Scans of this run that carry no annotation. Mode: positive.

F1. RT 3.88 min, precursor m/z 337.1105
strong (>30%): 185.127 201.078 239.969 257.961 258.166 266.025 279.065 280.069 281.992 295.033 296.044 313.029 315.059 335.182

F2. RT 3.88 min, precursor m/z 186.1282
strong (>30%): 121.072 127.093 135.947 143.993 145.103 163.114 164.122 165.978 177.127 186.124
medium (5-30%): 124.970 130.019 155.997 162.005 163.940 167.151 184.153

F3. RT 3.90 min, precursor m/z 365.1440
strong (>30%): 133.102 203.028 217.091 243.102 247.066 289.067 297.171 326.129 341.082 347.075 361.224 363.249

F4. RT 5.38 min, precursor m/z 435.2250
strong (>30%): 99.116 107.086 111.043 113.941 117.934 119.085 120.092 131.976 135.078 153.059 185.156 281.136 282.146 394.186 412.199 415.209 417.213 428.168

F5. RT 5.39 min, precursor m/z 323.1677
strong (>30%): 323.163
medium (5-30%): 97.102 111.119 129.055 137.137 173.097 213.081 243.134 243.230 267.272 268.785 285.277 302.061 307.224 316.921

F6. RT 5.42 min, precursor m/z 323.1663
strong (>30%): 323.162
medium (5-30%): 95.089 142.167 146.074 152.951 165.167 173.096 174.102 176.044 191.107 211.147 267.283 285.282 303.294 321.104

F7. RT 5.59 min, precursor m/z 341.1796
strong (>30%): 133.065 173.095 191.107
medium (5-30%): 106.077 107.049 115.053 121.977 135.080 161.092 162.096 163.076 192.111 199.064 209.120 283.161 325.142 326.145 339.118

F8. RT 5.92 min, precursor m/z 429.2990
strong (>30%): 429.293
medium (5-30%): 107.046 182.116 196.096 216.087 223.137 226.949 265.180 312.193 367.183 408.209 409.198 411.113
weak (<5%): 183.120 302.331 313.177 349.172 383.149

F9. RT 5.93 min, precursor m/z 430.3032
strong (>30%): 137.132 138.097 139.093 140.925 141.090 182.118 196.095 233.121 265.128 337.172 347.140 354.125 370.178 401.160 406.174 409.216 430.298

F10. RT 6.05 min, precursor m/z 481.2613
strong (>30%): 481.255
medium (5-30%): 479.240
weak (<5%): 107.967 169.071 192.112 223.054 235.962 322.092 337.171 410.154 417.211 426.357 443.232 445.173

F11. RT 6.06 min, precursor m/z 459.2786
strong (>30%): 191.107
medium (5-30%): 107.017 107.048 129.076 132.058 135.083 149.085 162.098 173.102 175.127 192.109 235.133 305.155 309.206 310.215 323.162 433.786
weak (<5%): 435.145

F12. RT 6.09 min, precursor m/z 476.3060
strong (>30%): 191.107
medium (5-30%): 120.070 135.081 136.081 145.059 173.099 175.111 192.111 235.135 265.002 274.935 305.165 309.205 340.246 403.857 417.020 437.155 455.140

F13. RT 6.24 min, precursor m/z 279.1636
strong (>30%): 149.023
medium (5-30%): 93.035 134.980 150.025 154.002 156.885 167.033 213.921 217.149 228.942 261.071

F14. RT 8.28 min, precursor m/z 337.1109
strong (>30%): 197.978 233.182 253.910 254.877 255.118 256.269 264.161 299.937 308.900

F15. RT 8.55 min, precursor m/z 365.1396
strong (>30%): 365.137
medium (5-30%): 107.965 113.060 129.987 139.914 162.914 197.117 199.006 226.943 243.102 260.888 281.865 306.894 325.150

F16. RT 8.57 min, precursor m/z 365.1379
strong (>30%): 365.135
medium (5-30%): 115.069 139.994 158.958 195.121 226.946 297.881 309.130

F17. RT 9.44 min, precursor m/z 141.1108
strong (>30%): 141.113
medium (5-30%): 112.087 113.087 139.099
weak (<5%): 98.073 115.966 116.975 138.980

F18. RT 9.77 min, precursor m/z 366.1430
strong (>30%): 107.964 125.133 151.093 179.104 238.105 243.095 252.878 259.237 266.990 281.959 363.192 364.292

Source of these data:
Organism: Homo sapiens
MS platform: maXis
Run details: material: skin swab
Title: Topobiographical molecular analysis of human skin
